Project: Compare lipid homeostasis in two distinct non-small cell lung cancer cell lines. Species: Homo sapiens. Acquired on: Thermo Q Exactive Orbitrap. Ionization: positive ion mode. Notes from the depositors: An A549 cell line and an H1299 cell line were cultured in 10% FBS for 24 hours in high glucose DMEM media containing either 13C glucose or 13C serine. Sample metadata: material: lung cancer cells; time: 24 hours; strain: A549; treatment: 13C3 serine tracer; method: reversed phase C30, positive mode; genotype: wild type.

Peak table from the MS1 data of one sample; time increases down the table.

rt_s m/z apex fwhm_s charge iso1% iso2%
817 683.610 5.4e6 3 1 45 -
817 665.594 4.8e6 3 1 49 13
817 726.709 4.7e6 3 1 48 11
817 745.658 4.3e6 3 - - -
817 730.681 3.5e6 3 1 49 -
817 739.574 3.3e6 2 1 48 16
817 685.622 2.7e6 3 1 48 -
817 895.647 2.5e6 2 1 58 20
817 744.662 2.5e6 3 - - -
817 699.603 2.5e6 3 1 47 -
817 717.613 1.9e6 3 1 46 -
817 875.679 1.5e6 2 1 44 -
817 754.738 1.5e6 2 1 54 14
817 448.290 1.4e6 3 1 22 6
817 789.719 1.3e6 2 1 35 -
817 759.672 1.3e6 2 - - -
817 663.639 1.3e6 3 1 35 -
817 679.635 1.1e6 3 1 53 -
817 801.718 1.0e6 3 - - -
817 762.669 9.9e5 3 1 50 -
817 625.587 9.8e5 3 1 41 -
817 725.688 9.8e5 2 - - -
818 384.325 1.1e6 3 1 38 -
818 464.373 9.7e5 5 - - -
823 739.574 3.3e6 3 - - -
824 732.661 1.6e7 5 1 49 14
824 760.692 9.5e6 5 1 52 10
824 811.703 5.7e6 2 1 56 19
824 774.707 5.1e6 2 1 48 12
824 791.734 5.0e6 2 1 53 15
824 726.708 4.4e6 2 1 48 12
824 665.594 4.0e6 11 1 48 13
824 895.648 2.0e6 2 1 58 15
824 801.718 1.7e6 3 - - -
824 740.578 1.6e6 2 1 33 -
824 283.097 1.4e6 3 - - -
824 237.083 1.2e6 5 - - -
824 759.672 1.2e6 2 - - -
824 875.678 1.2e6 2 1 49 13
824 754.738 1.1e6 2 1 56 -
